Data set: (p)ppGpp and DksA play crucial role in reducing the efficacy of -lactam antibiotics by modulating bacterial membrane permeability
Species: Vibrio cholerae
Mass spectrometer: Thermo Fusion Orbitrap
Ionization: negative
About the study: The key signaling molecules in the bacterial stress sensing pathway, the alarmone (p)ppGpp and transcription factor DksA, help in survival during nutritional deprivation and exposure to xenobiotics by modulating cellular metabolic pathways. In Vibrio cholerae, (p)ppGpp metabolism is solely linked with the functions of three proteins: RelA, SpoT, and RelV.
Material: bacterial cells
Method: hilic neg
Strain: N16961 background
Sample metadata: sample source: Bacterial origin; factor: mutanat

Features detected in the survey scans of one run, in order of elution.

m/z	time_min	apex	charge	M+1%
167.837	0.05	2.5e4	-	-
125.900	0.11	2.0e4	-	-
305.082	0.11	1.8e4	-	-
125.899	0.14	1.4e4	-	-
306.854	0.14	4.6e3	-	-
197.808	0.17	4.0e4	-	-
213.056	0.17	1.6e4	-	-
93.009	0.17	5.4e3	-	-
420.251	0.17	4.4e3	-	-
282.903	0.20	5.5e3	-	-
99.009	0.20	4.4e3	-	-
160.844	0.23	1.1e4	-	-
208.931	0.23	5.8e3	-	-
131.071	0.23	5.0e3	-	-
159.103	0.23	4.7e3	-	-
215.010	0.23	4.7e3	-	-
128.004	0.26	5.7e3	-	-
334.784	0.26	4.5e3	-	-
220.853	0.29	1.3e4	-	-
186.883	0.29	5.9e3	-	-
95.025	0.29	5.9e3	-	-
215.960	0.29	5.3e3	-	-
414.850	0.29	4.6e3	-	-
450.611	0.29	4.5e3	-	-
232.975	0.32	4.4e4	1	11
184.886	0.32	7.3e3	-	-
534.693	0.32	6.9e3	-	-
368.857	0.32	5.7e3	-	-
257.240	0.32	5.1e3	-	-
472.779	0.32	4.9e3	-	-
264.838	0.32	4.8e3	-	-
218.960	0.35	9.4e3	-	-
187.861	0.35	5.0e3	-	-
438.706	0.35	4.6e3	-	-
231.979	0.35	4.5e3	-	-
222.850	0.38	9.8e3	-	-
130.996	0.38	5.7e3	-	-
382.872	0.38	4.9e3	-	-
244.890	0.38	4.7e3	-	-
158.847	0.41	1.1e4	-	-
400.844	0.41	5.5e3	-	-
453.229	0.44	5.9e3	-	-
460.761	0.44	5.0e3	-	-
224.978	0.44	4.9e3	-	-
416.848	0.46	6.1e3	-	-
344.931	0.46	5.0e3	-	-
85.004	0.46	5.0e3	-	-
225.186	0.46	4.8e3	-	-
207.139	0.46	4.7e3	-	-
416.659	0.46	4.6e3	-	-
442.700	0.46	4.2e3	-	-
532.696	0.49	6.0e3	-	-
711.459	0.49	5.8e3	-	-
308.940	0.49	5.6e3	-	-
974.132	0.49	4.9e3	-	-
650.522	0.49	4.3e3	-	-
516.633	0.52	7.7e3	-	-
169.877	0.52	7.1e3	-	-
328.749	0.52	6.5e3	-	-
514.636	0.52	6.2e3	-	-
132.954	0.52	6.1e3	-	-
362.784	0.52	5.7e3	-	-
376.679	0.52	5.5e3	-	-
358.739	0.52	4.9e3	-	-
544.722	0.52	4.8e3	-	-
636.417	0.52	4.7e3	-	-
696.402	0.52	4.4e3	-	-
418.656	0.52	4.3e3	-	-
542.725	0.52	4.3e3	-	-
408.875	0.55	6.6e3	-	-
163.839	0.55	6.3e3	-	-
574.592	0.55	6.0e3	-	-
202.960	0.55	5.7e3	-	-
492.589	0.55	5.3e3	-	-
200.934	0.55	5.1e3	-	-
370.991	0.55	4.8e3	-	-
508.690	0.55	4.7e3	-	-
522.551	0.55	4.6e3	-	-
500.620	0.55	4.3e3	-	-
354.752	0.58	6.2e3	-	-
143.991	0.58	5.5e3	-	-
778.290	0.58	5.1e3	-	-
414.850	0.58	4.4e3	-	-
212.921	0.58	4.3e3	-	-
448.735	0.61	5.7e3	-	-
280.819	0.61	5.6e3	-	-
648.525	0.61	4.9e3	-	-
112.999	0.61	4.8e3	-	-
394.860	0.61	4.6e3	-	-
296.882	0.64	6.6e3	-	-
490.591	0.64	6.5e3	-	-
284.806	0.64	5.0e3	-	-
192.863	0.64	4.7e3	-	-
175.001	0.64	4.5e3	-	-
768.308	0.64	4.5e3	-	-
493.605	0.64	4.3e3	-	-
450.732	0.67	6.2e3	-	-
361.713	0.67	6.1e3	-	-
524.664	0.67	6.0e3	-	-
196.994	0.67	5.1e3	-	-
188.972	0.67	5.1e3	-	-
420.965	0.67	4.7e3	-	-
218.986	0.67	4.6e3	-	-
165.022	0.67	4.4e3	-	-
270.880	0.70	5.5e3	-	-
374.687	0.70	5.4e3	-	-
526.662	0.70	5.1e3	-	-
102.064	0.70	5.0e3	-	-
458.763	0.73	6.1e3	-	-
243.006	0.73	4.9e3	-	-
374.986	0.73	4.8e3	-	-
548.709	0.73	4.5e3	-	-
600.474	0.73	4.3e3	-	-
169.087	0.73	4.3e3	-	-
194.906	0.76	6.6e3	-	-
157.052	0.76	5.0e3	-	-
384.884	0.76	4.3e3	-	-
213.880	0.79	8.3e3	-	-
748.341	0.79	5.1e3	-	-
117.929	0.82	1.8e4	-	-
115.921	0.82	1.2e4	-	-
118.918	0.82	7.7e3	-	-
169.877	0.82	7.6e3	-	-
158.939	0.82	7.4e3	-	-
257.819	0.85	4.3e4	-	-
465.341	0.85	2.1e4	-	-
259.816	0.85	1.5e4	-	-
381.247	0.88	3.6e4	-	-
421.227	0.88	3.6e4	-	-
341.180	0.88	3.5e4	-	-
363.125	0.88	2.5e4	-	-
340.869	0.88	2.4e4	-	-
407.187	0.88	2.3e4	-	-
421.203	0.88	1.7e4	-	-
425.258	0.91	3.9e4	-	-
266.148	0.91	3.5e4	-	-
441.253	0.91	3.1e4	-	-
659.467	0.91	2.8e4	-	-
756.519	0.91	1.9e4	-	-
685.482	0.91	1.8e4	1	59
653.302	0.91	1.5e4	-	-
393.172	0.91	1.1e4	-	-
340.863	0.91	9.6e3	-	-
758.499	0.91	8.4e3	-	-
363.221	0.91	6.7e3	-	-
303.200	0.94	4.0e4	-	-
689.477	0.94	3.7e4	1	41
730.503	0.94	2.7e4	-	-
309.154	0.94	2.3e4	-	-
728.488	0.94	1.6e4	-	-
687.462	0.94	1.3e4	-	-
715.494	0.94	9.9e3	-	-
743.488	0.97	4.5e4	1	48
731.487	0.97	4.3e4	-	-
253.181	0.97	3.0e4	-	-
843.481	0.97	2.2e4	-	-
819.412	0.97	1.9e4	-	-
355.285	0.97	1.9e4	-	-
269.131	0.97	1.5e4	-	-
771.518	0.97	1.2e4	-	-
284.174	0.97	1.0e4	-	-
705.472	1.00	4.0e4	-	-
761.498	1.00	4.0e4	1	50
327.254	1.00	3.3e4	-	-
815.449	1.00	1.7e4	-	-
803.448	1.00	1.7e4	-	-
733.466	1.03	2.6e4	-	-
152.996	1.03	2.3e4	-	-
655.552	1.03	2.0e4	-	-
671.466	1.05	4.4e4	1	38
135.895	1.05	3.7e4	-	-
627.521	1.05	3.3e4	-	-
195.139	1.05	3.1e4	-	-
91.022	1.05	3.0e4	-	-
778.600	1.05	2.6e4	-	-
387.267	1.05	2.6e4	-	-
355.322	1.05	2.6e4	-	-
369.301	1.05	2.3e4	-	-
299.026	1.05	1.9e4	-	-
793.421	1.05	1.4e4	-	-
309.171	1.08	4.5e4	-	-
247.044	1.08	4.5e4	-	-
339.140	1.08	3.1e4	-	-
165.019	1.08	2.4e4	-	-
387.275	1.08	1.7e4	-	-
467.244	1.08	1.7e4	-	-
223.134	1.08	1.3e4	-	-
224.028	1.11	3.8e4	-	-
313.239	1.11	2.7e4	-	-
333.229	1.11	2.5e4	-	-
139.004	1.11	2.2e4	-	-
225.025	1.11	2.0e4	-	-
163.040	1.14	2.9e4	-	-
589.266	1.14	2.7e4	-	-
531.260	1.17	4.5e4	-	-
135.045	1.17	4.2e4	-	-
169.087	1.17	2.7e4	-	-
158.061	1.17	1.5e4	-	-
315.145	1.17	1.4e4	-	-
345.192	1.17	1.3e4	-	-
359.208	1.17	1.1e4	-	-
120.928	1.17	9.7e3	-	-
153.868	1.20	4.0e4	-	-
122.033	1.20	3.8e4	-	-
118.931	1.20	3.6e4	-	-
700.489	1.20	3.5e4	1	47
112.988	1.20	3.4e4	-	-
155.071	1.20	3.2e4	-	-
660.957	1.20	2.9e4	-	-
136.016	1.20	2.8e4	-	-
155.108	1.20	2.6e4	-	-
685.464	1.20	2.6e4	-	-
99.045	1.20	2.3e4	-	-
155.866	1.20	2.2e4	-	-
136.040	1.20	2.2e4	-	-
699.981	1.20	2.1e4	-	-
285.207	1.20	1.8e4	-	-
177.092	1.20	1.7e4	-	-
373.187	1.20	1.4e4	-	-
150.002	1.20	1.3e4	-	-
359.171	1.20	1.2e4	-	-
387.203	1.20	1.0e4	-	-
215.129	1.20	9.9e3	-	-
371.208	1.20	9.1e3	-	-
299.150	1.20	8.5e3	-	-
431.229	1.20	8.2e3	-	-
341.197	1.20	7.4e3	-	-
113.061	1.23	3.8e4	-	-
185.082	1.23	3.4e4	-	-
141.092	1.23	2.7e4	-	-
129.019	1.23	2.4e4	-	-
317.161	1.23	2.4e4	-	-
305.161	1.23	2.3e4	-	-
199.134	1.23	2.3e4	-	-
289.166	1.23	2.0e4	-	-
317.197	1.23	1.5e4	-	-
243.124	1.23	1.4e4	-	-
375.203	1.23	1.4e4	-	-
257.140	1.23	1.4e4	-	-
331.176	1.23	1.4e4	-	-
259.155	1.23	1.3e4	-	-
347.208	1.23	1.3e4	-	-
329.161	1.23	1.2e4	-	-
625.506	1.23	1.1e4	-	-
85.029	1.23	1.1e4	-	-
453.228	1.23	9.1e3	-	-
259.119	1.23	8.9e3	-	-
139.076	1.23	8.7e3	-	-
343.176	1.23	8.1e3	-	-
285.134	1.23	7.0e3	-	-
177.056	1.26	3.6e4	-	-
812.486	1.26	3.1e4	-	-
185.118	1.26	2.5e4	-	-
369.192	1.26	2.1e4	-	-
257.176	1.26	1.8e4	-	-
227.129	1.26	1.3e4	-	-
315.182	1.26	9.8e3	-	-
127.076	1.26	9.4e3	-	-
275.150	1.26	7.6e3	-	-
159.103	1.29	4.3e4	-	-
145.087	1.29	3.4e4	-	-
744.482	1.29	2.7e4	1	29
674.478	1.29	2.6e4	1	38
784.454	1.29	2.6e4	-	-
732.520	1.29	1.5e4	-	-
173.118	1.29	1.5e4	-	-
273.135	1.29	1.3e4	-	-
261.135	1.29	1.1e4	-	-
287.150	1.29	9.3e3	-	-
215.093	1.29	8.0e3	-	-
271.155	1.29	6.9e3	-	-
165.056	1.32	4.5e4	-	-
157.087	1.32	4.3e4	-	-
145.050	1.32	3.8e4	-	-
676.457	1.32	3.6e4	1	41
83.050	1.32	2.8e4	-	-
678.473	1.32	2.7e4	-	-
832.535	1.32	2.7e4	-	-
208.029	1.32	2.2e4	-	-
313.129	1.32	2.0e4	-	-
676.493	1.32	1.7e4	1	47
171.030	1.32	1.6e4	-	-
199.098	1.32	1.5e4	-	-
161.082	1.32	1.4e4	-	-
151.043	1.32	1.1e4	-	-
157.050	1.32	1.0e4	-	-
648.462	1.32	9.6e3	-	-
623.537	1.32	9.0e3	-	-
116.080	1.32	8.5e3	-	-
124.040	1.32	7.5e3	-	-
548.240	1.32	7.4e3	-	-
173.082	1.32	7.0e3	-	-
291.145	1.32	7.0e3	-	-
624.435	1.35	3.8e4	1	32
760.454	1.35	3.0e4	1	34
772.454	1.35	2.8e4	-	-
224.166	1.35	2.7e4	-	-
172.098	1.35	1.7e4	-	-
494.335	1.35	1.6e4	-	-
649.714	1.35	1.5e4	-	-
770.496	1.35	1.5e4	-	-
627.281	1.35	1.0e4	-	-
758.438	1.35	8.5e3	-	-
610.419	1.38	2.8e4	-	-
243.172	1.38	2.7e4	-	-
381.251	1.38	2.7e4	-	-
788.441	1.38	2.1e4	1	43
713.474	1.38	1.6e4	-	-
614.274	1.38	1.5e4	2	74
760.410	1.38	1.3e4	-	-
533.253	1.38	1.2e4	-	-
746.437	1.38	1.0e4	-	-
451.329	1.38	9.2e3	-	-
164.072	1.38	7.6e3	-	-
201.026	1.41	3.0e4	-	-
499.650	1.41	2.5e4	-	-
202.987	1.41	2.5e4	-	-
500.658	1.41	2.1e4	2	59
234.976	1.41	2.1e4	-	-
420.169	1.41	1.8e4	-	-
179.038	1.41	1.7e4	-	-
268.167	1.41	1.5e4	-	-
418.171	1.41	1.3e4	-	-
95.025	1.41	8.5e3	-	-
296.082	1.41	8.3e3	-	-
306.159	1.41	7.5e3	-	-
342.088	1.41	6.0e3	-	-
71.050	1.41	5.7e3	-	-
254.968	1.41	4.8e3	-	-
118.931	1.44	4.3e4	-	-
176.039	1.44	2.8e4	-	-
313.177	1.44	2.7e4	-	-
91.004	1.44	1.7e4	-	-
119.017	1.44	1.3e4	-	-
513.665	1.44	1.3e4	-	-
356.104	1.44	1.2e4	-	-
162.078	1.44	1.2e4	-	-
134.865	1.44	9.7e3	-	-
375.219	1.44	9.5e3	-	-
88.004	1.44	8.8e3	-	-
236.971	1.44	8.7e3	-	-
231.950	1.44	8.5e3	-	-
324.914	1.44	7.8e3	-	-
88.040	1.44	7.6e3	-	-
187.010	1.44	7.0e3	-	-
169.877	1.44	6.8e3	-	-
456.181	1.44	6.6e3	-	-
408.947	1.44	5.1e3	-	-
134.047	1.47	4.0e4	-	-
112.988	1.47	3.4e4	-	-
686.973	1.47	2.0e4	1	49
143.915	1.47	1.7e4	-	-
508.655	1.47	1.7e4	-	-
102.957	1.47	1.4e4	-	-
674.467	1.47	1.4e4	-	-
486.319	1.47	1.2e4	-	-
300.869	1.47	1.2e4	-	-
184.986	1.47	8.0e3	-	-
627.409	1.47	7.9e3	-	-
174.023	1.47	7.8e3	-	-
227.005	1.47	6.6e3	-	-
170.970	1.47	6.6e3	-	-
700.989	1.47	6.4e3	-	-
132.946	1.50	4.3e4	-	-
87.045	1.50	2.7e4	-	-
673.464	1.50	2.7e4	2	83
229.989	1.50	1.8e4	-	-
131.035	1.50	1.7e4	-	-
160.941	1.50	1.5e4	-	-
120.928	1.50	1.5e4	-	-
116.072	1.50	9.3e3	-	-
672.957	1.50	7.9e3	-	-
391.021	1.50	7.3e3	-	-
382.886	1.50	7.2e3	-	-
218.960	1.50	7.2e3	-	-
96.009	1.50	6.3e3	-	-
123.902	1.50	6.2e3	-	-
118.969	1.50	5.8e3	-	-
248.973	1.50	5.6e3	-	-
138.056	1.53	3.2e4	-	-
147.030	1.53	9.5e3	-	-
290.840	1.53	8.0e3	-	-
135.012	1.53	7.5e3	-	-
660.957	1.53	6.5e3	-	-
288.157	1.53	6.5e3	-	-
248.174	1.53	6.3e3	-	-
121.039	1.53	5.5e3	-	-
143.035	1.53	5.4e3	-	-
317.099	1.53	4.8e3	-	-
259.816	1.56	2.9e4	-	-
155.866	1.56	2.6e4	-	-
119.947	1.56	2.0e4	-	-
135.921	1.56	1.8e4	-	-
98.967	1.56	1.8e4	-	-
134.943	1.56	1.4e4	-	-
109.041	1.56	1.0e4	-	-
130.957	1.56	1.0e4	-	-
106.041	1.56	8.4e3	-	-
225.186	1.56	6.8e3	-	-
154.869	1.56	5.5e3	-	-
